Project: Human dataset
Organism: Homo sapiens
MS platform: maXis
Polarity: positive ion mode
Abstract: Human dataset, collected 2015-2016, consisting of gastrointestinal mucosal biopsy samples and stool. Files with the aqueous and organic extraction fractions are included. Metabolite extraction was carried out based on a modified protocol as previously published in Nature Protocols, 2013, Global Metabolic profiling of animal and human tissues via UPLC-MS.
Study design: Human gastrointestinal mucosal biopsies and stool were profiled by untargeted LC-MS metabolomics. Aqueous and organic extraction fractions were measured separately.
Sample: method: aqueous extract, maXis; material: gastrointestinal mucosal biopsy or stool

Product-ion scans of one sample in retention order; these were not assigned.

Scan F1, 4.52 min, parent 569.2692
110.071;68
120.080;29
136.075;43
166.060;15
192.101;18
207.123;15
235.117;42
237.122;100
238.125;21
265.116;20

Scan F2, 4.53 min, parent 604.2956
101.068;36
110.071;71
129.100;48
159.088;39
171.111;37
173.127;44
256.144;44
272.173;37
284.139;100
548.251;37

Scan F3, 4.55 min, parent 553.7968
110.071;40
120.082;72
129.101;30
201.104;57
213.086;32
217.130;55
233.162;31
244.164;100
245.126;34
418.225;31

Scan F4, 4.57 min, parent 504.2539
110.071;100
156.076;68
159.088;28
183.123;24
215.140;22
243.131;22
256.142;33
272.134;51
275.127;27
486.267;50

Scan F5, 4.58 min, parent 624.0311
477.988;5
540.005;13
622.029;100

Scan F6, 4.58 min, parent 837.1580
105.068;22
110.071;30
129.102;21
156.075;40
185.094;19
213.084;31
216.096;100
233.124;20
284.123;19
344.154;54

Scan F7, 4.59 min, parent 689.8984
120.079;37
129.102;100
141.101;46
169.096;75
169.132;37
229.116;71
397.204;42
520.004;42
540.008;40
602.022;38

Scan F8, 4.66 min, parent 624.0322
477.988;5
540.005;13
558.015;4
622.029;100

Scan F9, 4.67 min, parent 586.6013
120.081;63
129.101;36
155.082;43
159.091;75
166.059;25
185.090;25
215.100;26
261.139;34
306.157;25
558.013;100

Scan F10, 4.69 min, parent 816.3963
172.059;53
243.131;23
259.093;51
301.101;71
302.103;19
430.144;100
431.146;25
543.229;84
544.229;19
614.264;42

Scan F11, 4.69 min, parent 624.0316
477.988;4
540.004;11
622.029;100

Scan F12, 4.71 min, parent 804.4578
120.080;73
129.102;80
159.091;40
165.101;40
276.135;100
390.177;51
461.212;74
462.215;58
575.303;70
659.381;44

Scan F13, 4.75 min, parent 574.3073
110.072;31
120.079;60
129.102;71
132.080;50
157.135;26
159.089;42
166.060;76
214.119;41
237.133;100
451.268;35

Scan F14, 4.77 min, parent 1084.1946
101.070;21
156.076;21
181.061;16
199.070;20
216.097;100
284.132;18
344.155;64
605.279;24
693.825;22
1084.194;44

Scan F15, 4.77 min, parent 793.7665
129.101;58
136.075;38
173.129;35
183.149;70
185.169;43
211.142;100
212.103;35
213.158;38
280.163;33
298.174;37

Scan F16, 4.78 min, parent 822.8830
110.071;46
129.101;25
130.063;35
156.076;40
213.085;27
216.096;100
233.127;30
327.126;24
344.154;52
450.176;27

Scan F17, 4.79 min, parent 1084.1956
156.075;17
199.071;15
216.098;100
233.124;19
344.156;68
345.155;15
605.279;20
627.273;24
693.824;17
1084.193;31

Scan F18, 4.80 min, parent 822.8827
101.070;43
110.070;45
129.102;55
156.076;40
216.096;100
240.092;47
284.125;46
293.138;39
344.152;53
605.277;42

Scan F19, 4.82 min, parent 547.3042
129.102;61
143.081;63
155.115;31
173.126;49
183.112;45
185.090;46
201.121;94
213.086;100
344.139;39
441.198;36

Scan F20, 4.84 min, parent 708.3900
120.080;75
129.102;39
187.107;14
216.133;17
233.164;100
240.132;15
261.158;62
270.144;14
288.157;22
332.196;17

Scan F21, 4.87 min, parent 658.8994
120.079;96
129.102;100
130.086;36
169.131;49
173.126;29
181.090;32
219.149;85
242.184;30
247.141;67
602.029;37

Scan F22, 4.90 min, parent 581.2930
110.072;70
129.101;100
156.075;37
159.092;67
185.166;42
215.138;76
243.131;86
251.118;35
256.145;59
284.138;74

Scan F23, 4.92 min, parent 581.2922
110.072;100
156.076;59
159.090;41
215.139;65
240.095;29
243.132;72
256.144;41
275.123;45
284.140;68
397.219;29

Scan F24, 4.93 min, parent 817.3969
110.069;73
129.102;52
156.074;64
213.087;44
216.098;100
256.139;35
284.132;49
344.156;64
345.157;37
548.250;39

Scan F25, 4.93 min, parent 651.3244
129.102;100
130.066;31
136.072;35
197.093;38
207.085;28
213.084;27
217.130;39
225.096;47
226.114;29
240.135;30

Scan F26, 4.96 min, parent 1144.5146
130.049;35
147.076;47
173.128;18
229.129;18
260.159;100
342.128;49
389.205;17
455.208;26
542.242;24
1052.487;18

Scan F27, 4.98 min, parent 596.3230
120.080;21
129.102;27
157.099;22
173.126;28
183.113;31
185.091;35
201.122;100
229.117;43
276.156;17
404.248;21

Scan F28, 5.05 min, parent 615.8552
110.072;18
120.079;34
129.102;60
183.113;20
201.122;100
229.120;32
256.141;39
275.121;22
284.140;24
358.154;35

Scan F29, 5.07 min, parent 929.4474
201.123;56
229.117;100
230.121;28
284.143;49
358.158;96
359.164;55
471.243;35
693.829;43
694.338;43
929.454;32

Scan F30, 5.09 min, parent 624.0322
477.987;4
540.005;11
622.029;100
